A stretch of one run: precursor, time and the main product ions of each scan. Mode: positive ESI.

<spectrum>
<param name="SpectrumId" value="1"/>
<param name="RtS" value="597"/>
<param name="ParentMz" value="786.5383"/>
<mz_array>786.5397 784.6469 783.6544 783.5834 719.6536 665.4868 664.4539 663.4490 495.2653 345.2295 173.1142 124.0605 123.0165 122.0698</mz_array>
<intensity_array>312 282 165 292 185 190 195 282 426 190 165 1000 185 647</intensity_array>
</spectrum>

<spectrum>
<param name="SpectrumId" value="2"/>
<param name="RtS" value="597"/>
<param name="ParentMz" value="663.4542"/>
<mz_array>663.4480 607.3954 551.3262 495.2800 495.2116 453.3481 383.3441 383.1381 382.3406 381.3209 364.3255 262.2416 251.0331 195.0772</mz_array>
<intensity_array>870 771 444 659 282 265 422 345 1000 265 574 273 273 327</intensity_array>
</spectrum>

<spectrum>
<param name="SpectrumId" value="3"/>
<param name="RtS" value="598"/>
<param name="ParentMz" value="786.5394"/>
<mz_array>786.5346 783.5450 783.0334 782.5352 741.5674 663.4525 551.3158 508.2367 439.1884 389.4267 323.1313 187.0182 124.0615 122.0698</mz_array>
<intensity_array>357 234 252 208 175 350 170 146 234 165 172 411 1000 810</intensity_array>
</spectrum>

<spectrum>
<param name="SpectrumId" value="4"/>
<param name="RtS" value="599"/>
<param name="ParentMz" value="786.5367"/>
<mz_array>786.5414 783.6422 783.2811 663.4430 607.3841 551.3265 496.2765 495.2589 439.1934 327.0667 205.0299 187.0171 124.0599 122.0715</mz_array>
<intensity_array>165 123 131 185 194 136 252 249 298 131 123 167 1000 636</intensity_array>
</spectrum>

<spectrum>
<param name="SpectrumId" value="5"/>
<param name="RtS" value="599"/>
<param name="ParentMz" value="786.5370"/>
<mz_array>786.5316 783.6557 783.0278 664.4553 663.4520 608.3929 607.3896 552.3325 551.3254 495.2600 439.1888 187.0170 124.0606 122.0692</mz_array>
<intensity_array>83 69 67 84 232 75 79 130 218 174 126 163 1000 589</intensity_array>
</spectrum>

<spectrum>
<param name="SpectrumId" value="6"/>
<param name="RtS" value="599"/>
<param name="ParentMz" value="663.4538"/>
<mz_array>663.4583 661.5244 660.5788 607.3903 552.3339 551.3261 496.2619 495.2569 439.1969 383.1312 382.3377 380.3304 364.3205 327.0668</mz_array>
<intensity_array>1000 279 180 190 328 380 573 883 779 385 763 185 292 555</intensity_array>
</spectrum>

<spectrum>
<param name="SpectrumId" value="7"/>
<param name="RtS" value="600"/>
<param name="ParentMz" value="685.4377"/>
<mz_array>685.4374</mz_array>
<intensity_array>1000</intensity_array>
</spectrum>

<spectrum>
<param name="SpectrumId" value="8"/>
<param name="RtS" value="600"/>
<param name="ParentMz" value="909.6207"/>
<mz_array>907.7533 761.7792 685.4362 631.2529 582.2218 537.2232 499.2474 248.1517 247.1507 226.9358 206.1253 193.0638 181.0597 124.0609</mz_array>
<intensity_array>61 41 38 61 52 126 35 100 1000 36 58 64 39 633</intensity_array>
</spectrum>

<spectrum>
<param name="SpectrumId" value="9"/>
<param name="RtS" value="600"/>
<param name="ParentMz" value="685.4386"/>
<mz_array>685.4385</mz_array>
<intensity_array>1000</intensity_array>
</spectrum>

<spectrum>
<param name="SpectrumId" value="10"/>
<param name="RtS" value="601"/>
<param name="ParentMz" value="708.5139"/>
<mz_array>708.5135 706.9788 706.7283 706.5939 705.5826 664.4609 663.4575 607.3861 552.3221 551.3353 496.2573 495.2637 439.1980 383.1357</mz_array>
<intensity_array>510 561 551 301 327 404 699 612 266 1000 228 603 769 583</intensity_array>
</spectrum>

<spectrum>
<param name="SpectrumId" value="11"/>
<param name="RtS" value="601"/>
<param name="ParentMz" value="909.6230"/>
<mz_array>776.7910 686.4416 631.2535 587.2614 581.1990 537.2192 511.2460 248.1682 247.1508 245.0876 243.9328 216.9106 125.0635 124.0607</mz_array>
<intensity_array>45 72 142 61 59 78 55 44 1000 75 45 48 72 445</intensity_array>
</spectrum>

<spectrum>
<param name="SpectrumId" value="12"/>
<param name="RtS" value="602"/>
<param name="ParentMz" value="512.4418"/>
<mz_array>512.4447 510.4955 509.5828 509.4509 509.2574 409.2174 398.1463 325.1605 247.1421 246.1310 237.1353 197.0570 165.0373 129.9640</mz_array>
<intensity_array>1000 168 120 101 294 113 101 139 113 97 101 174 113 95</intensity_array>
</spectrum>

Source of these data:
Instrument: maXis
Run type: blank
Project: 20200205 FecalKit LCMS Evaluation
Tags: fecal, swabs
